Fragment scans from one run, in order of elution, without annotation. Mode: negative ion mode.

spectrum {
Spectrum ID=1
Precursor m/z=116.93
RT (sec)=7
100.93, 95
116.93, 100
}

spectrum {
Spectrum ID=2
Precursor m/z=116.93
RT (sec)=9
116.93, 100
}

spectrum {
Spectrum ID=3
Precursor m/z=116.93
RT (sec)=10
116.93, 100
}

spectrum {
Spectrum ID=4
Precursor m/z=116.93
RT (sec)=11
116.93, 100
}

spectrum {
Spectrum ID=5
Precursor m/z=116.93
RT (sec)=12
100.93, 94
116.93, 100
}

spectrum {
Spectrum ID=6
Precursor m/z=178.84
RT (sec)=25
178.84, 100
}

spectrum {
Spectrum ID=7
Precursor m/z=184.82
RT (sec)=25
112.99, 100
184.82, 73
}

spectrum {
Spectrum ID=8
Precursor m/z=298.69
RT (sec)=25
127.00, 100
165.02, 72
201.00, 90
216.83, 70
298.69, 77
}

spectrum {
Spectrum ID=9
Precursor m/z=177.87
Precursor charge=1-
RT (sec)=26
160.84, 100
}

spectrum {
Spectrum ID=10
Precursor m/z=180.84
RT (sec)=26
100.93, 15
180.84, 100
}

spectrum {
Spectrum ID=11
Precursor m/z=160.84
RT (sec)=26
160.84, 100
}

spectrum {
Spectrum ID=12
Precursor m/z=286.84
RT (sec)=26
126.91, 100
}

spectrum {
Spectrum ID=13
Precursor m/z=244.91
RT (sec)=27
200.92, 100
202.92, 39
}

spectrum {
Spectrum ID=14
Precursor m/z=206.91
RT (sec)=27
126.90, 100
}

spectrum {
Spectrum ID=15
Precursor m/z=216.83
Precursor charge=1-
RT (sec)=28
172.84, 100
174.84, 9
}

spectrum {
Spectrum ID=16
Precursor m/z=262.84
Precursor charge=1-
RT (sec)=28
126.91, 100
172.84, 21
172.92, 3
173.84, 3
218.83, 40
220.83, 7
}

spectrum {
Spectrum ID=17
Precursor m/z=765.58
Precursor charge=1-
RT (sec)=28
119.61, 33
268.83, 33
276.82, 70
373.77, 74
374.73, 34
375.77, 78
376.73, 30
378.73, 26
468.73, 40
470.73, 100
471.69, 28
472.72, 74
472.76, 26
473.68, 45
474.72, 36
}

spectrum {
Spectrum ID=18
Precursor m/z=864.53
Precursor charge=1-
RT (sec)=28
247.98, 16
274.82, 8
276.82, 12
371.78, 22
371.80, 9
373.77, 15
468.72, 11
470.72, 33
472.73, 29
473.69, 17
474.72, 17
475.68, 17
567.68, 37
569.68, 100
570.63, 31
571.68, 68
572.63, 30
574.64, 18
655.24, 12
662.51, 11
667.59, 9
}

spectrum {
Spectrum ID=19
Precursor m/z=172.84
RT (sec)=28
101.10, 10
123.04, 3
128.66, 3
128.89, 47
129.27, 3
155.95, 5
157.97, 6
172.84, 100
173.11, 4
173.18, 2
}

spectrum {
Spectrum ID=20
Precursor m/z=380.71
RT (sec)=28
126.91, 100
179.87, 2
180.83, 3
182.83, 14
184.82, 7
380.71, 47
}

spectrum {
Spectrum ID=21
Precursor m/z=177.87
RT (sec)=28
158.95, 48
160.84, 100
}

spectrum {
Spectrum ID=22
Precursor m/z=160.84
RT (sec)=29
160.84, 92
160.96, 100
}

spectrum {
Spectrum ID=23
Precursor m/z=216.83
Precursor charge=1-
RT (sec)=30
172.84, 100
174.84, 7
}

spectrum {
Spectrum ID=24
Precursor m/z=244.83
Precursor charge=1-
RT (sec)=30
120.99, 7
126.91, 20
172.84, 100
200.92, 14
}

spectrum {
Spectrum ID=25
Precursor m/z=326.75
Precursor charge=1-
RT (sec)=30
123.01, 9
123.33, 8
126.91, 100
139.00, 8
150.92, 17
184.82, 11
228.90, 8
}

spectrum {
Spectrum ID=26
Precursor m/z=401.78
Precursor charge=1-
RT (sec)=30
118.96, 21
126.91, 100
146.95, 46
158.84, 27
160.84, 22
162.84, 29
170.85, 36
172.84, 58
174.99, 22
180.97, 22
190.92, 32
214.84, 41
}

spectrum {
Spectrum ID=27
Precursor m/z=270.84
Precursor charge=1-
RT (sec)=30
126.90, 100
}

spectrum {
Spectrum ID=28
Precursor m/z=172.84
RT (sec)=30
100.97, 1
101.10, 1
128.05, 2
128.89, 26
129.97, 1
157.97, 1
158.95, 1
172.84, 100
}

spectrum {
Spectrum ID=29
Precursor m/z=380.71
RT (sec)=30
126.91, 100
380.71, 13
}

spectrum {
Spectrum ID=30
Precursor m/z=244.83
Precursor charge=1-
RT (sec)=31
109.03, 8
126.90, 12
172.84, 100
}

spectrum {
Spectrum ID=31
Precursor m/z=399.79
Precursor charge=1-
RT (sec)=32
100.97, 32
116.98, 61
118.95, 39
126.91, 100
146.95, 99
151.00, 36
160.85, 24
172.84, 49
190.92, 58
264.74, 25
328.75, 23
}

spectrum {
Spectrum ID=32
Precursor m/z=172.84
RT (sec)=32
100.09, 4
113.77, 2
126.90, 28
126.95, 1
127.96, 2
128.89, 31
130.89, 14
141.09, 2
155.95, 2
170.82, 2
170.84, 44
170.98, 3
172.84, 100
}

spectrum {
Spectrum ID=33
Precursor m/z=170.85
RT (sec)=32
126.90, 75
127.43, 3
142.98, 4
170.84, 100
}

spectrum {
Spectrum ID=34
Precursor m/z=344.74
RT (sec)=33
126.91, 100
142.91, 5
170.85, 2
186.90, 6
217.77, 6
237.83, 9
265.82, 9
267.82, 4
344.67, 3
}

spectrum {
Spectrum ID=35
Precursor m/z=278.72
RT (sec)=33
126.90, 13
172.84, 100
174.84, 48
278.71, 17
}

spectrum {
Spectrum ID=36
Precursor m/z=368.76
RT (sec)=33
126.91, 100
158.84, 10
174.84, 12
175.87, 12
184.82, 10
216.83, 16
218.83, 9
}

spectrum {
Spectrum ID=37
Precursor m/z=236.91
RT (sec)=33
118.91, 100
}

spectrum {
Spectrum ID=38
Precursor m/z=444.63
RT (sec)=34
126.91, 100
170.85, 10
172.84, 9
174.84, 8
258.81, 22
278.71, 9
278.72, 12
280.71, 21
}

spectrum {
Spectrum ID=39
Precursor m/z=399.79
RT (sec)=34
126.91, 100
174.84, 64
234.90, 57
260.81, 64
278.71, 72
297.08, 61
}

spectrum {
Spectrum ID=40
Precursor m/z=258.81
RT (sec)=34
133.99, 87
151.08, 100
178.92, 96
258.84, 100
}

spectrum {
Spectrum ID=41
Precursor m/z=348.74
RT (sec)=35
123.39, 11
126.90, 26
142.91, 35
144.91, 46
186.90, 20
188.90, 26
221.76, 10
239.82, 35
240.83, 19
241.82, 47
267.82, 100
268.82, 12
269.82, 52
348.74, 11
}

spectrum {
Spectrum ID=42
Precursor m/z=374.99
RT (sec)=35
126.91, 31
162.84, 7
172.84, 22
173.01, 20
174.99, 13
177.87, 16
180.83, 14
216.84, 9
217.00, 100
260.81, 6
276.72, 6
278.71, 7
294.69, 6
296.68, 12
296.69, 12
}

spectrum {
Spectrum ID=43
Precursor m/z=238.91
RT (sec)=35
126.90, 100
}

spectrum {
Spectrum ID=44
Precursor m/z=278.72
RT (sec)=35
126.90, 36
172.84, 100
174.84, 50
200.84, 18
278.72, 73
}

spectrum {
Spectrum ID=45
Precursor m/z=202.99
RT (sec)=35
120.91, 59
156.98, 55
159.00, 60
174.99, 100
}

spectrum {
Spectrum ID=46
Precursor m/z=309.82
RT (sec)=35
126.91, 100
170.85, 65
172.84, 88
}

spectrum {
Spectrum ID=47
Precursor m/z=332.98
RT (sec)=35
126.91, 100
131.00, 16
172.84, 23
174.99, 45
196.89, 22
217.00, 44
230.95, 17
290.77, 38
290.97, 19
314.77, 19
332.73, 27
332.73, 26
}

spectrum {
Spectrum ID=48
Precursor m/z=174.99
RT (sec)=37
132.98, 46
174.84, 100
}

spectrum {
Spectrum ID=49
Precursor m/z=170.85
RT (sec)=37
126.90, 61
170.85, 100
}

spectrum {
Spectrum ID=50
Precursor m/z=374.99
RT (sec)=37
126.91, 7
172.84, 9
173.01, 19
175.00, 16
177.87, 8
216.83, 7
217.00, 100
236.90, 7
236.91, 8
238.91, 12
258.81, 6
294.69, 22
296.69, 11
302.06, 6
}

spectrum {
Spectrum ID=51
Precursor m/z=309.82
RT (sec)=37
126.91, 100
266.83, 26
}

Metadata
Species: Asparagopsis taxiformis
Mass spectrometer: Bruker timsTOF
Sampling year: 2022
Time: Fall
Material: gametophyte thalli
Sample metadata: temp: 26; month: 10; site: Shikmona
Data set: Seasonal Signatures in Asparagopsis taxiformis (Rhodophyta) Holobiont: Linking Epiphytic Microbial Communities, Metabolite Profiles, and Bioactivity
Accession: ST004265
